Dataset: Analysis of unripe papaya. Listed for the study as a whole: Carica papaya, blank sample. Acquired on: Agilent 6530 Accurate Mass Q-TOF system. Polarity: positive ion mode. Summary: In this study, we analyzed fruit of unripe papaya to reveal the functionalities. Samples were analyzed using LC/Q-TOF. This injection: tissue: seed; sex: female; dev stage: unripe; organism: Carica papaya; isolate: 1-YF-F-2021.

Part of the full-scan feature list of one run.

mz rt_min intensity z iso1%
526.755 1.82 5.8e3 - -
290.846 1.82 8.7e4 - -
542.728 1.82 4.0e4 1 8
374.806 1.82 8.1e3 - -
546.726 1.82 5.2e3 - -
382.092 1.82 4.9e3 - -
794.614 1.82 4.2e3 1 28
380.093 1.83 4.2e4 - -
218.041 1.84 3.7e4 1 10
628.775 1.84 1.6e4 1 13
544.810 1.84 1.4e4 1 10
376.893 1.84 1.8e4 1 8
460.852 1.84 1.6e4 1 11
266.157 1.84 9.8e3 1 12
642.793 1.84 4.7e3 - -
558.832 1.84 4.2e3 - -
292.932 1.84 3.2e4 1 6
390.910 1.84 8.8e3 - -
630.854 1.84 4.6e3 - -
462.940 1.85 9.5e3 - -
546.900 1.85 8.9e3 - -
306.948 1.85 6.9e3 - -
560.916 1.85 5.4e3 - -
644.874 1.85 4.1e3 - -
208.971 1.85 1.2e5 1 6
476.956 1.85 7.8e3 1 20
646.961 1.85 4.9e3 - -
632.949 1.85 3.9e3 - -
378.980 1.86 7.2e4 1 11
222.987 1.86 4.9e4 1 8
392.996 1.86 4.3e4 1 12
262.067 1.86 2.1e4 1 9
718.996 1.86 5.3e3 1 35
563.004 1.86 1.5e4 1 19
548.989 1.86 1.3e4 1 23
577.020 1.86 6.9e3 1 22
407.010 1.86 6.1e3 - -
296.065 1.86 4.5e3 - -
747.025 1.86 4.3e3 - -
555.047 1.86 4.1e3 1 24
371.023 1.87 8.5e3 1 15
541.030 1.87 5.1e3 - -
171.015 1.87 5.3e4 1 6
385.040 1.87 4.6e3 1 23
185.031 1.87 1.1e5 1 6
167.021 1.87 1.2e4 - -
222.028 1.87 5.1e3 - -
337.170 1.87 4.6e3 1 19
287.082 1.88 5.7e3 - -
326.126 1.88 4.4e3 - -
333.067 1.88 4.8e4 1 13
224.111 1.88 2.9e4 1 12
342.137 1.89 5.7e4 1 15
347.082 1.89 3.2e4 1 13
206.101 1.89 8.3e3 1 20
433.150 1.89 6.2e3 1 31
74.024 1.89 1.0e4 1 5
301.098 1.89 5.6e3 - -
135.064 1.89 5.5e3 - -
220.080 1.89 5.3e3 - -
133.060 1.90 6.8e5 - -
87.055 1.90 4.8e4 - -
258.108 1.90 6.3e3 - -
463.150 1.90 6.2e3 - -
447.165 1.90 5.3e3 - -
134.060 1.91 4.0e4 - -
116.034 1.91 3.4e4 1 6
184.072 1.91 2.3e4 - -
243.182 1.91 1.3e4 - -
88.042 1.91 7.5e3 - -
315.113 1.91 4.6e3 - -
104.106 1.91 4.6e3 - -
203.148 1.91 4.4e3 - -
250.091 1.91 4.3e3 - -
101.070 1.91 1.1e4 - -
245.178 1.91 4.7e3 1 21
147.075 1.92 1.9e6 - -
130.049 1.92 1.1e6 1 6
295.112 1.92 1.8e5 1 13
277.103 1.92 3.5e4 1 16
84.044 1.92 6.4e4 1 6
268.104 1.92 8.7e3 - -
148.076 1.93 1.4e5 1 12
259.090 1.93 2.1e4 - -
120.065 1.94 3.3e4 1 6
74.059 1.94 5.9e3 - -
252.106 1.95 1.7e4 1 14
262.101 1.95 1.3e4 - -
268.109 1.95 7.4e3 - -
309.127 1.95 4.9e5 1 15
291.117 1.95 3.6e4 - -
609.131 1.96 5.0e3 1 36
511.158 1.96 8.2e3 1 41
497.143 1.96 7.8e3 1 39
292.114 1.96 7.5e3 - -
234.096 1.97 1.2e4 - -
265.103 1.97 5.0e3 - -
166.053 1.97 5.3e3 - -
282.114 1.97 2.8e4 - -
268.115 1.97 5.9e3 - -
266.122 1.98 1.8e5 1 12
273.105 1.98 1.9e4 - -
264.105 1.98 8.9e3 - -
248.111 1.98 2.4e4 1 15
279.117 1.98 1.1e4 - -
475.174 1.99 1.2e5 - -
476.170 1.99 3.8e4 1 23
462.178 1.99 1.5e4 1 25
432.168 1.99 1.3e4 1 18
446.183 1.99 9.9e3 1 23
448.164 1.99 6.7e3 - -
328.105 1.99 3.9e3 - -
290.077 1.99 5.6e3 - -
276.117 2.00 4.7e4 - -
490.174 2.01 4.4e4 1 22
707.205 2.01 4.8e3 1 46
381.077 2.01 6.8e4 1 14
219.025 2.01 1.2e4 - -
129.065 2.01 1.1e4 - -
241.153 2.01 4.8e3 1 19
739.157 2.01 4.8e3 1 32
236.111 2.01 4.2e3 - -
533.152 2.02 1.1e4 1 21
704.209 2.02 9.8e3 2 57
127.038 2.02 4.3e4 1 8
204.085 2.02 9.3e3 - -
697.222 2.02 8.7e3 2 45
365.102 2.02 7.4e3 - -
522.200 2.02 5.0e3 1 29
271.080 2.02 4.0e3 - -
325.111 2.03 4.9e4 1 15
525.664 2.03 1.3e4 2 70
541.140 2.03 9.8e3 2 42
99.043 2.03 4.0e3 - -
144.064 2.03 3.9e3 - -
360.148 2.03 1.4e5 1 14
180.085 2.03 3.3e4 - -
145.048 2.03 3.1e4 1 8
163.059 2.03 2.6e4 - -
198.096 2.03 2.1e4 - -
696.221 2.03 1.9e4 2 70
289.086 2.03 1.6e4 - -
160.095 2.03 9.3e3 - -
69.034 2.03 6.9e3 - -
712.196 2.03 6.7e3 2 69
867.278 2.03 3.9e3 2 81
85.029 2.04 2.0e4 - -
343.122 2.04 1.9e4 - -
307.100 2.04 6.3e3 1 26
205.114 2.04 4.5e3 - -
203.048 2.04 3.9e3 - -
138.054 2.04 9.1e5 1 8
525.163 2.04 2.3e4 - -
805.176 2.04 7.9e3 - -
177.062 2.04 6.9e3 - -
161.091 2.04 5.7e3 - -
533.653 2.04 5.0e3 - -
354.106 2.04 2.4e4 2 41
275.101 2.04 1.8e4 - -
458.184 2.04 1.1e4 1 25
290.082 2.04 5.7e3 - -
97.028 2.05 6.3e3 - -
370.081 2.05 6.1e3 2 36
274.085 2.05 5.5e3 - -
363.113 2.05 4.0e3 2 39
116.070 2.06 2.5e5 1 6
362.095 2.06 1.3e4 2 29
192.055 2.06 7.8e3 - -
147.021 2.06 2.7e4 - -
273.082 2.06 2.3e4 2 35
200.044 2.06 5.5e3 2 24
281.070 2.06 1.1e4 2 25
70.065 2.07 2.9e4 1 5
348.069 2.07 3.9e3 1 26
183.049 2.08 8.6e3 2 28
129.100 2.09 5.4e3 - -
112.074 2.09 1.3e4 - -
175.107 2.09 4.2e5 1 8
134.080 2.10 3.7e4 1 7
463.065 2.10 4.0e3 1 32
278.121 2.12 1.8e4 - -
260.110 2.12 4.6e3 - -
319.147 2.12 4.6e3 - -
338.161 2.12 6.2e3 - -
293.166 2.12 4.1e3 - -
131.116 2.13 6.3e3 - -
337.158 2.14 3.6e4 - -
244.091 2.14 4.1e3 - -
293.161 2.14 4.6e3 - -
249.046 2.16 4.4e3 - -
193.069 2.16 7.4e3 - -
124.037 2.16 4.1e3 - -
296.131 2.17 2.7e4 - -
256.080 2.17 9.8e3 1 14
150.076 2.17 9.7e3 - -
129.054 2.17 4.6e3 - -
269.111 2.18 4.7e3 - -
506.168 2.18 4.0e3 - -
297.134 2.18 3.8e3 - -
249.049 2.19 4.0e3 - -
174.075 2.20 2.2e4 - -
242.085 2.20 1.0e4 1 13
305.132 2.21 2.2e4 1 19
119.016 2.21 5.0e3 - -
263.015 2.22 7.1e3 - -
189.038 2.22 5.2e3 - -
205.115 2.22 5.0e3 - -
224.077 2.23 5.9e3 - -
212.110 2.23 4.0e3 - -
367.168 2.24 4.8e3 - -
187.106 2.24 4.4e3 - -
158.965 2.26 4.4e3 - -
110.008 2.26 5.0e3 - -
249.070 2.27 2.4e4 1 11
136.061 2.28 7.8e4 1 9
141.957 2.28 8.2e3 - -
232.044 2.28 3.9e3 - -
152.055 2.30 1.7e4 - -
126.054 2.30 4.7e3 - -
502.114 2.31 1.3e4 1 22
146.044 2.31 4.6e3 - -
207.147 2.31 4.2e3 - -
216.121 2.31 2.0e4 2 15
217.124 2.31 4.4e3 - -
280.138 2.32 2.5e5 1 12
408.195 2.32 6.1e3 - -
262.127 2.32 6.9e4 - -
240.073 2.32 4.7e3 - -
212.126 2.32 4.3e3 - -
130.086 2.33 1.7e4 1 9
174.111 2.33 1.4e4 - -
218.137 2.33 6.6e3 - -
118.086 2.33 2.6e5 1 6
146.093 2.33 8.4e3 - -
264.098 2.33 7.6e3 1 25
219.130 2.33 5.3e3 - -
72.081 2.33 9.6e4 1 5
141.018 2.33 9.8e3 1 13
381.184 2.33 6.9e3 1 19
282.141 2.33 6.5e3 - -
238.092 2.33 5.9e3 - -
244.122 2.33 4.2e3 - -
263.089 2.34 6.3e4 - -
177.038 2.34 2.7e4 - -
307.087 2.34 5.7e3 2 20
242.137 2.34 6.9e3 - -
342.139 2.35 6.6e3 1 25
322.969 2.36 1.3e4 - -
229.974 2.37 1.2e4 - -
321.962 2.38 1.9e4 - -
291.019 2.38 4.0e4 1 23
425.042 2.38 8.8e3 1 29
306.997 2.38 8.5e3 - -
131.000 2.38 6.8e3 1 6
277.972 2.39 6.3e3 - -
123.011 2.41 8.2e3 - -
254.968 2.41 4.2e3 1 27
148.074 2.41 4.1e3 - -
388.989 2.42 4.9e3 - -
441.018 2.42 5.2e3 - -
425.040 2.44 8.1e3 - -
146.016 2.45 4.4e3 - -
154.003 2.47 8.3e3 2 12
308.089 2.48 1.6e4 - -
222.059 2.48 7.1e3 - -
256.126 2.49 2.5e4 1 14
238.067 2.49 4.7e3 1 19
274.090 2.50 3.7e4 1 14
172.975 2.50 4.9e3 - -
152.020 2.51 4.3e3 - -
238.064 2.52 3.8e3 - -
198.024 2.53 5.2e3 - -
189.121 2.53 4.3e3 - -
203.002 2.55 5.6e3 1 22
127.071 2.58 6.4e3 - -
123.054 2.70 1.0e4 - -
151.036 2.71 4.8e3 - -
312.109 2.72 1.4e4 1 17
294.099 2.74 4.0e3 - -
200.126 2.77 2.8e4 1 13
151.039 2.79 4.0e3 - -
150.057 2.82 1.9e4 - -
133.031 2.82 4.1e3 - -
127.027 2.85 4.1e3 - -
351.173 2.86 4.5e3 - -
202.177 2.86 4.9e3 1 23
210.059 2.88 7.5e3 - -
129.017 2.88 5.4e3 - -
229.152 2.89 1.5e4 - -
314.104 2.91 4.8e3 - -
113.034 2.92 9.2e3 - -
226.142 2.92 1.3e5 1 15
229.973 2.92 5.4e3 - -
245.076 2.92 5.1e3 - -
244.152 2.92 5.0e3 - -
473.088 2.92 4.1e3 - -
135.042 2.92 7.8e3 - -
344.131 2.93 2.4e4 - -
213.121 2.93 1.1e4 - -
219.133 2.93 5.9e3 - -
326.122 2.93 5.2e3 - -
408.195 2.93 4.7e3 - -
130.049 2.93 4.4e5 1 6
268.102 2.93 5.4e4 1 17
259.091 2.93 4.1e4 1 13
84.044 2.93 2.3e4 - -
284.097 2.93 1.8e4 1 17
241.152 2.93 1.6e4 1 15
277.145 2.93 9.1e3 - -
289.054 2.93 8.1e3 - -
269.154 2.93 6.6e3 - -
381.184 2.93 6.5e3 1 27
422.222 2.93 6.2e3 - -
198.024 2.93 5.3e3 - -
230.140 2.93 4.9e3 - -
345.139 2.93 4.8e3 - -
202.142 2.94 1.5e5 1 11
182.080 2.94 1.1e5 1 11
136.072 2.94 2.1e4 - -
165.053 2.94 2.0e4 - -
152.064 2.94 1.3e4 - -
260.171 2.94 7.5e3 - -
123.043 2.94 5.8e3 - -
327.066 2.94 5.3e3 - -
184.131 2.94 5.1e3 - -
127.034 2.94 4.7e3 - -
294.153 2.94 2.6e5 1 13
276.142 2.94 6.5e4 - -
176.090 2.94 3.9e4 1 8
247.129 2.94 4.4e3 - -
233.147 2.94 4.1e3 - -
390.208 2.95 4.7e3 - -
307.184 2.97 4.5e3 - -
132.101 2.98 3.1e5 1 6
86.096 2.98 6.7e4 1 6
147.075 3.03 4.1e3 - -
229.157 3.08 1.4e4 - -
228.157 3.09 5.9e4 - -
145.047 3.13 4.3e3 - -
342.138 3.19 7.7e3 - -
132.101 3.22 3.1e5 1 7
86.096 3.22 6.4e4 1 6
228.157 3.31 1.8e4 - -
184.058 3.33 4.5e3 - -
304.137 3.52 1.9e4 1 16
107.048 3.53 6.2e3 1 11
325.066 3.53 4.3e3 - -
270.132 3.84 1.6e4 1 19
116.070 3.90 6.0e3 1 10
922.010 4.60 6.0e4 1 19
121.051 4.60 6.0e3 - -
328.137 4.79 1.2e4 - -
222.041 4.85 5.3e3 - -
139.038 4.90 6.0e3 - -
369.064 4.92 4.9e3 1 26
228.157 5.18 1.2e4 - -
922.010 5.33 2.3e4 1 17
158.964 5.39 6.6e3 - -
121.083 5.48 3.8e3 - -
166.085 5.48 1.1e5 - -
120.080 5.50 3.6e4 - -
167.088 5.50 1.1e4 - -
220.116 6.57 6.8e3 - -
922.010 7.07 4.9e4 1 21
121.051 7.07 6.1e3 - -
135.091 7.63 6.9e3 - -
84.959 7.76 3.8e3 - -
151.034 7.90 6.2e3 - -
125.985 7.99 4.5e3 - -
922.010 8.61 4.9e4 1 21
121.051 8.61 6.2e3 - -
158.965 8.74 6.8e3 - -
158.964 8.85 6.2e3 - -
91.054 8.99 9.0e3 - -
433.026 9.00 7.0e3 - -
434.022 9.00 6.3e3 1 26
169.049 9.00 2.0e4 - -
473.049 9.00 9.2e3 - -
332.098 9.02 4.0e3 - -
858.097 9.02 4.7e3 - -
168.046 9.03 2.0e5 - -
330.098 9.03 5.2e4 1 18
134.059 9.03 5.7e3 - -
448.001 9.04 8.3e3 - -
170.043 9.04 9.6e3 1 13
761.115 9.04 4.8e3 - -
432.024 9.05 2.1e4 - -
410.054 9.05 7.4e3 - -
314.103 9.07 4.5e3 1 24
383.009 9.07 4.5e3 - -
490.064 9.17 6.6e3 - -
125.985 10.09 4.2e3 - -
922.010 10.60 5.9e4 1 21
121.051 10.60 7.5e3 - -
141.957 10.64 1.3e4 - -
158.964 10.66 7.1e3 - -
158.963 10.91 7.0e3 - -
97.968 11.39 3.9e3 - -
168.049 11.42 4.2e3 - -
110.008 11.47 1.3e4 - -
